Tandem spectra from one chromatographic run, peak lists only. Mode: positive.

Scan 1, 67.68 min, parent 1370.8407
715.4245|21
741.6781|17
751.4996|18
1088.1282|21
1142.0525|17
1181.9801|19
1198.8335|31
1209.9492|17
1240.2118|22
1272.2163|16
1284.5994|26
1297.4825|22
1312.1472|60
1312.9915|32
1314.5417|19
1350.9205|17
1353.0729|21
1354.2179|100

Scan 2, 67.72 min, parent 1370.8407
521.4504|19
561.3438|33
795.3822|27
1211.4630|24
1213.9198|17
1241.1056|24
1275.8494|34
1284.2762|21
1309.5493|31
1310.3976|19
1311.3304|53
1312.4806|24
1326.2913|18
1328.3574|19
1334.8501|29
1338.9235|31
1352.1854|67
1353.2838|100

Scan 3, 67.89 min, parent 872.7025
184.0073|100
687.8267|18
812.6385|7
813.7790|12
814.8533|6
854.2439|9
854.9918|22
855.8450|11

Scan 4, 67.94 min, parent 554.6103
296.3310|34
297.3340|46
298.3375|6
300.3255|4
301.3289|5
535.6005|24
536.6031|6
554.6129|100

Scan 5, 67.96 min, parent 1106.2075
296.3309|6
297.3340|4
552.6077|56
553.6103|100
554.6129|48
555.6151|6

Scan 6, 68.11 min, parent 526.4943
525.9732|14
526.6356|100

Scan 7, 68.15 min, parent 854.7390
184.0727|100
553.4444|7
579.5328|24
795.6132|11

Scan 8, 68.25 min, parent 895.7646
146.9814|100
184.0727|98
185.0763|12
605.5487|5
627.5291|8
689.6458|7
690.6427|42
711.6178|15
712.6265|80
751.5165|7
810.5904|5
836.6199|28

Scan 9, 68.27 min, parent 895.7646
712.7036|15
810.6551|17
835.7418|12
836.7164|100
837.8578|10
877.8997|16

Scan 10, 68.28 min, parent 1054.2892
147.0652|33
149.0445|60
207.0316|26
221.0838|98
222.0843|23
225.0423|36
239.0941|20
266.9981|27
281.0501|100
282.0511|35
285.0087|24
299.0606|46
341.0168|68
342.0175|32
355.0686|100
356.0694|48
359.0272|33
415.0353|31

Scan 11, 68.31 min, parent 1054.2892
147.0654|26
149.0446|50
207.0318|23
221.0840|89
225.0424|34
239.0945|20
266.9984|22
281.0505|91
285.0089|25
299.0609|43
326.9651|14
341.0170|67
344.9756|10
355.0690|100
359.0279|31
400.9836|19
415.0357|32
429.0877|14

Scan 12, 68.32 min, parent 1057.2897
147.0653|38
149.0446|70
207.0318|27
221.0840|100
222.0846|37
225.0423|42
281.0504|85
282.0511|47
283.0474|30
285.0090|26
299.0607|46
341.0168|54
342.0174|35
343.0148|30
355.0690|79
356.0698|56
357.0667|48
359.0275|29

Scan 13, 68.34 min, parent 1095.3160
388.9583|13
390.0775|20
490.3688|45
491.4253|37
518.4429|16
519.3464|12
647.8370|12
855.6640|9
1034.2184|15
1035.1202|19
1036.1002|41
1037.1716|16
1038.0641|14
1060.1769|17
1061.1394|10
1078.0414|100
1079.1041|49
1079.8549|9

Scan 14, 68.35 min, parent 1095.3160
490.2919|100
491.2953|27
518.4670|24
729.6324|9
756.7963|7
772.6460|9
828.4059|6
952.3129|8
1007.2249|16
1008.1353|9
1034.2963|12
1035.9717|28
1037.3152|8
1049.1866|10
1059.3878|10
1077.0514|74
1077.9969|52
1078.9854|7

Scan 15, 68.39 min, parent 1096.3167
331.1146|19
389.0122|16
426.0023|17
546.7242|17
814.0975|23
1013.2972|15
1022.3583|18
1023.9855|15
1036.1047|21
1037.2489|43
1038.1781|41
1039.0386|65
1039.8927|29
1056.0847|21
1062.2211|15
1063.4630|28
1080.1313|100
1081.1138|64

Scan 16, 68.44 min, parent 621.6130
141.0511|13
155.0548|12
183.1346|19
197.1864|14
211.1343|17
225.2178|18
239.2406|27
253.3001|14
297.3550|18
309.2993|30
347.3954|29
365.3932|29
561.5188|29
579.6449|31
585.5532|14
602.7513|34
603.6228|100
604.5671|43

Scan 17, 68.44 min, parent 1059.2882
147.0657|42
149.0446|78
221.0838|100
222.0846|45
223.0800|55
225.0425|51
281.0507|83
282.0512|54
283.0474|61
299.0605|31
300.0609|33
342.0168|40
343.0143|54
344.0146|35
355.0685|65
356.0703|62
357.0677|64
358.0678|54

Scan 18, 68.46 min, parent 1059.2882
280.9628|34
281.9888|35
282.9435|28
343.0522|18
355.0775|79
356.0194|67
357.0636|100
358.0800|53
359.0671|27
360.0242|18
430.1093|23
431.1396|31
432.1559|34
504.1165|21
505.1469|33
506.0983|26
1040.8422|40
1042.0509|51

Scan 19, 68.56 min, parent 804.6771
184.0010|100
495.6046|8
507.5392|8
519.5417|7
520.6028|10
521.5973|16
522.6036|44
533.5395|38
540.6038|9
547.5660|23
549.5951|13
559.5692|6
561.5774|11
605.6555|39
663.5834|8
745.6680|8
786.8608|44
787.7903|18

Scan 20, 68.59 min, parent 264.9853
221.9921|7
222.9760|100
223.9775|48
224.9782|9
264.9861|82

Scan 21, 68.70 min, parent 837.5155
340.0221|15
445.5242|58
463.5037|100
778.7395|12
820.3229|13

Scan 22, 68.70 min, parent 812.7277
95.0849|7
110.0205|4
120.9659|18
121.1009|4
123.1165|4
124.9999|5
146.9814|11
184.0729|100
207.9978|54
339.2873|5
605.5482|10

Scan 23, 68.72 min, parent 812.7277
183.9741|4
207.9501|7
474.4984|7
537.5566|100
539.5034|11
553.4980|5
605.6715|5
627.5632|20
725.5815|5
753.5747|12
754.7781|8
793.8530|5
794.8941|20
795.7491|24

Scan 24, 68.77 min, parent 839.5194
340.0373|18
342.0677|15
445.5291|50
446.5311|38
447.5414|47
463.5260|98
464.5629|47
465.5208|100
563.7105|10
564.7096|23
762.7336|25
779.8366|21
780.7264|83
792.6484|34
796.7798|13
821.2420|16
821.9128|26
822.7801|30

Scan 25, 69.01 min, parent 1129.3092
147.0654|32
149.0446|55
207.0319|27
221.0840|100
225.0422|42
239.0945|24
266.9981|23
281.0505|84
282.0508|26
285.0092|23
299.0610|33
341.0170|71
342.0171|26
343.0150|18
355.0690|71
356.0695|32
357.0670|21
359.0282|32

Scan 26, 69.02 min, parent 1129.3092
147.0653|36
149.0445|56
207.0317|28
221.0838|100
222.0839|25
225.0422|44
266.9979|27
281.0501|85
282.0507|29
285.0089|31
299.0605|42
341.0168|83
342.0176|38
355.0686|85
356.0691|42
359.0276|42
400.9832|22
415.0340|22

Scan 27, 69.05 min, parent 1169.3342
543.3661|27
553.3763|24
560.5163|27
561.7037|21
895.2838|20
922.1141|29
981.7391|15
1005.8112|34
1025.0200|25
1088.6334|17
1096.1531|17
1110.0325|57
1112.1713|47
1123.9635|45
1125.1058|18
1134.6674|25
1152.2111|100
1152.9506|56

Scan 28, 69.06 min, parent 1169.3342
393.3934|13
532.4496|22
560.5072|66
561.4838|25
585.5280|10
995.0306|13
1081.8453|15
1084.8445|21
1109.3112|28
1111.9969|17
1123.1691|10
1123.9376|10
1125.3599|17
1133.1423|14
1139.9639|11
1151.2393|100
1152.1245|59
1160.6868|30

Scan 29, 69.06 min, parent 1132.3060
147.0652|40
149.0444|69
221.0837|100
222.0841|34
223.0803|32
225.0425|38
281.0497|71
282.0499|34
283.0471|33
299.0612|40
341.0167|61
342.0178|38
343.0143|56
355.0689|63
356.0694|44
357.0668|51
552.6057|40
580.6374|33

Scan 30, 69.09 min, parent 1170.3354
521.5610|15
561.5417|28
574.6290|16
590.4046|72
606.6608|15
620.7155|19
668.2498|15
886.9888|16
888.0049|16
934.6821|15
1054.1355|16
1098.0917|38
1100.1158|19
1112.4093|53
1114.8484|17
1130.1307|17
1154.1160|100
1155.0955|75

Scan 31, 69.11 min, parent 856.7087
184.0079|100
535.5475|5
838.9385|7
839.8258|13

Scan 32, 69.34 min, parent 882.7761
183.9831|15
313.2463|7
535.5240|32
549.5890|13
553.5296|13
561.5548|22
581.5423|15
597.5501|15
607.6254|53
609.5674|10
611.5975|13
623.5443|7
625.6158|9
637.5864|13
797.7313|4
822.6962|6
823.7753|7
865.7059|100

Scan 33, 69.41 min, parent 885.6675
184.0730|2
272.1020|1
885.6712|100

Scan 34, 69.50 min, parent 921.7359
311.2322|9
575.5660|89
576.5490|100
621.5502|9
622.5639|12
649.5952|8
650.5718|13
903.7537|9
904.7907|40

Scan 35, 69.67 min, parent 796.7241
495.5847|21
496.5787|52
497.5583|42
521.5673|17
522.6003|51
523.5803|64
524.5950|39
525.5960|39
549.5950|23
550.6140|87
551.5851|100
577.6646|4
578.6424|18
579.6353|26
737.6700|7
779.0054|5
779.8492|20

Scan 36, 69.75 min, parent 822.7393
521.5868|28
522.5829|81
523.5467|80
547.5705|7
548.5987|25
549.6097|54
550.5997|88
551.5410|100
575.6233|12
576.5839|45
577.5591|65
578.5751|7
579.5778|10
604.6208|10
605.6022|17
805.7421|47

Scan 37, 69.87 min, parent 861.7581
95.0853|5
120.8900|4
184.0726|100
185.0763|18
186.0775|6
313.2496|7
533.4622|4
602.0354|4
652.0923|4
763.2438|4

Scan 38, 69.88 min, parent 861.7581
549.5746|10
551.5853|15
562.6126|10
563.4886|10
575.6685|13
577.4651|13
588.6440|15
590.5892|10
604.8817|13
605.6819|16
676.6292|13
801.0388|12
801.7210|32
802.9856|25
803.9384|18
842.9244|11
843.8535|81
844.7599|100

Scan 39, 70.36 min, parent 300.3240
282.2669|100
283.1873|11

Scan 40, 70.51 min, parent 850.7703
549.6060|29
550.5870|100
551.5475|95
575.6159|8
576.5958|29
577.5938|43
578.5979|33
579.5740|39
603.6011|6
604.6042|25
605.6135|35
833.8209|34

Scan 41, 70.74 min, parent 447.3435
85.0476|24
99.0140|22
141.0443|81
148.9675|7
289.0848|100
307.1602|36
429.4523|5

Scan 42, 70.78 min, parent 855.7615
509.5419|49
510.5823|64
570.6352|9
571.5349|28
572.5372|58
573.5181|60
574.5670|23
575.5677|19
597.5709|38
598.5532|100
599.5558|93
600.5865|42
601.5901|42
610.7009|13
626.6348|13
627.6603|14
837.9214|19
838.8377|43

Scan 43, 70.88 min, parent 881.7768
551.5970|9
573.5763|11
574.5834|18
575.6641|9
596.5724|14
597.5910|43
598.5754|80
599.5740|59
600.6024|55
601.5797|29
602.5779|7
623.6280|32
624.6044|100
625.5985|68
626.6179|28
627.6680|13
822.7830|25
863.9042|10

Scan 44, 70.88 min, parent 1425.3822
147.0653|38
149.0444|63
207.0317|42
221.0838|100
222.0843|17
225.0422|77
239.0945|20
266.9985|32
281.0502|99
282.0517|24
285.0089|34
299.0605|50
341.0168|76
342.0163|26
355.0685|60
356.0695|19
359.0266|33
400.9840|22

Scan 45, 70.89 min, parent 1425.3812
147.0652|35
149.0445|56
207.0315|43
209.0112|14
221.0838|71
225.0423|68
265.0190|19
266.9989|48
281.0504|100
282.0506|21
285.0090|40
299.0606|51
326.9651|22
341.0166|56
344.9758|18
355.0696|20
359.0273|28
400.9832|25

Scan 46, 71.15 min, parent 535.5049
123.0080|18
135.0166|28
141.0309|21
155.1623|17
169.1237|16
177.0691|16
219.2063|21
225.1893|30
237.1485|35
263.2309|22
281.2405|68
289.2774|44
295.3232|33
299.3202|22
307.3058|70
475.2793|21
517.4636|100
518.5115|21

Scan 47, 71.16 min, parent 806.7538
142.1222|5
184.0729|100
185.0770|12
186.0777|6
217.1189|4
267.2677|27
268.2702|12
535.4692|8
554.8523|4

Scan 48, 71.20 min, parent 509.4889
211.2350|5
225.2608|8
263.2961|5
269.2162|4
281.2682|20
449.3179|7
450.9912|96
451.9929|23
491.1491|100
492.2596|21

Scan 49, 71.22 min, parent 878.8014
577.6518|31
578.6161|100
579.5571|99
603.6354|11
604.6136|40
605.5863|48
861.8333|27

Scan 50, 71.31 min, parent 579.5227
123.1140|10
135.0853|14
137.1021|10
149.1267|10
151.1260|10
165.1609|8
239.2624|56
240.2310|40
247.2554|23
248.2594|22
265.2874|100
266.2665|97
267.2584|15
313.3255|16
314.3184|17
321.3346|15
322.3142|22
504.5858|21

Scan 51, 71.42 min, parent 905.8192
577.6630|4
603.7207|15
604.7056|56
605.6810|100
606.6593|71
888.9275|33

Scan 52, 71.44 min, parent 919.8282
130.8722|20
178.0956|20
184.0730|31
246.3041|26
274.0320|21
309.1073|21
337.8514|23
398.9200|29
471.6881|19
627.5394|30
643.8615|21
807.6754|100
863.7356|49
874.0430|22

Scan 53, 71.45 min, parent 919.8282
575.6190|17
577.6185|100
579.6434|16
590.7594|26
603.6845|49
605.8418|14
635.6428|40
636.7126|15
637.6060|16
649.6867|29
650.5968|18
651.7643|12
663.6680|40
859.8735|45
861.0917|18
863.8702|85
901.9042|51
902.8853|35

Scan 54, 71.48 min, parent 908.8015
311.3162|4
563.6883|100
609.6968|13
623.6558|5
625.6851|50
626.6616|26
627.6634|5
649.6804|5
651.6891|20
891.9071|42

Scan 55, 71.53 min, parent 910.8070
563.5643|10
564.5931|24
565.5843|21
605.5756|5
611.6393|4
624.6057|8
625.5997|19
626.5874|38
627.5840|39
628.6467|14
629.5939|6
651.5978|4
652.5720|8
653.6183|11
654.5703|5
892.9042|10
893.8983|22
910.8127|100

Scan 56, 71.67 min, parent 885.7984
537.6422|27
538.6221|40
579.5931|6
601.6110|13
603.6265|5
611.6054|9
612.6337|23
626.6052|9
628.6635|5
629.6333|10
868.0529|19
868.8845|100

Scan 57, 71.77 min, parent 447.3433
85.0532|26
99.0243|22
141.0217|80
148.9496|8
289.0908|100
307.1778|34
429.4237|4

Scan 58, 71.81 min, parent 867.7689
313.2473|18
369.3060|4
537.5594|100
565.5847|6
566.5912|5
567.5777|5
579.5892|6
580.6014|5
593.5990|7
594.6182|7
611.5968|49
625.5775|17
627.5977|14
849.7865|8

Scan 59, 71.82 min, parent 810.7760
509.5700|9
510.6038|15
511.6691|14
523.5693|14
535.5769|15
536.5948|47
537.6011|100
538.6187|17
539.6046|17
550.5928|5
551.6102|28
563.6396|9
564.6069|29
565.6187|52
751.6385|13
752.7076|6
793.0451|21
793.8500|45

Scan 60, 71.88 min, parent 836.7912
535.5616|14
536.5364|14
537.5101|57
538.6421|5
539.6628|7
549.4662|26
551.5511|35
562.5738|22
563.5327|100
564.5769|22
565.5961|43
576.5071|5
577.6307|31
590.6187|5
591.5781|22
776.8949|5
818.7163|13
819.7725|47

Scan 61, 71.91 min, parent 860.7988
184.0728|100
185.0763|20
186.0772|7
267.2674|4

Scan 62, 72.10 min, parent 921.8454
577.6133|80
579.6161|63
591.6644|41
592.7002|82
593.6261|66
594.6331|34
605.6615|59
620.7554|25
621.6459|39
622.6630|42
633.6812|23
637.6551|29
639.6911|50
648.7686|24
861.8385|29
865.8337|46
903.7697|100
905.0189|60

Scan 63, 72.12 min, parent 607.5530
135.0751|13
149.0966|11
247.2272|25
248.2232|23
249.2511|12
265.2688|100
266.2608|97
267.2522|54
268.2356|35
293.2739|16
294.2890|18
321.3174|16
322.3038|23
341.3387|18
342.3595|18
356.4330|15
532.6030|25
590.7633|29

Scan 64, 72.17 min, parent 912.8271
563.6317|33
565.6605|19
566.6700|54
567.6790|47
600.6282|14
601.6017|13
613.6755|14
625.6381|15
626.6494|49
627.6520|82
628.6499|80
629.6634|89
630.6478|23
639.7629|11
654.6563|18
655.7355|35
895.0930|24
895.9473|100

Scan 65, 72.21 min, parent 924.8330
577.6343|66
579.6161|16
591.6243|5
603.7595|5
611.6157|8
613.6814|7
614.6888|6
625.6273|21
627.6201|8
628.6296|6
639.6442|14
641.6559|21
642.6526|10
651.7216|9
653.6323|14
667.6898|9
907.2429|14
907.9065|100

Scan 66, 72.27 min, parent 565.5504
123.1096|18
127.1253|19
141.1135|20
155.1524|28
169.0808|27
183.1163|23
225.2640|27
239.2132|46
253.2997|44
281.2913|100
291.3092|31
297.2600|35
309.3316|87
325.2762|20
505.4304|27
507.3249|19
547.5202|71
548.5092|44

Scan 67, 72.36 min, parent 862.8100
563.5958|77
577.6239|19
589.6343|100
605.6401|5
845.7816|59

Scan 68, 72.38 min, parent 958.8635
606.6445|6
607.6432|12
608.6436|15
609.6517|12
629.6292|5
630.6506|5
634.6564|7
635.6523|6
655.6613|12
656.6412|38
657.6279|35
658.6314|7
659.6525|9
684.6892|6
685.6526|6
923.8933|8
940.8976|29
941.8745|100

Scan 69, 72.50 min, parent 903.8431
602.6371|10
603.6509|43
604.6258|100
606.7823|5
630.7683|8
869.0183|5
885.2024|4
885.9402|12
886.9156|43

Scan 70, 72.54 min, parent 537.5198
99.1166|6
113.0998|9
123.0573|7
127.0416|11
137.0673|6
141.0918|20
155.0740|26
169.0119|13
183.1031|11
225.2061|37
239.2499|18
253.0236|5
257.1444|10
263.2106|31
281.2231|100
297.3360|36
309.2097|6
519.5563|6

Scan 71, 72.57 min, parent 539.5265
226.1978|4
281.3373|7
283.3346|5
300.3314|85
301.3379|100
338.3759|18
339.3747|8
408.7191|5
521.4506|6

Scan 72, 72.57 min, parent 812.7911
125.0072|6
125.1249|5
149.8277|6
166.0470|5
167.8723|4
184.0727|100
199.0004|5
264.1576|5
440.4572|6
465.8114|5
478.2919|5
548.5343|6
628.6768|6
658.4203|6

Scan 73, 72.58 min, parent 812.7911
184.0115|9
537.6152|33
538.5833|83
539.5946|100
552.5746|8
553.5082|12
565.7280|8
566.8106|21
567.6456|14
627.7134|6
752.5354|6
753.6548|8
754.9571|23
755.8390|7
793.3063|6
794.2330|21
794.9479|35
795.8456|50

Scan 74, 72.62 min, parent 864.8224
537.6649|9
551.6002|9
563.5731|33
564.5923|44
565.6093|87
566.6460|11
567.6779|15
577.5414|25
578.6903|7
579.5791|18
589.6102|12
590.6076|41
591.5817|100
592.7038|6
593.6894|14
605.7123|10
847.0682|16
847.8563|57

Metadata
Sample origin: Homo sapiens
Mass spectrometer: LTQ Orbitrap Velos
Preparation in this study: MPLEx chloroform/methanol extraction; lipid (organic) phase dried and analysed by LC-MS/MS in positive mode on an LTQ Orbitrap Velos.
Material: Calu-3 2B4 cells
Time: 0 hours
Method: lipidomics, positive mode
Treatment: MERS-CoV delta35 mutant infection
Dataset: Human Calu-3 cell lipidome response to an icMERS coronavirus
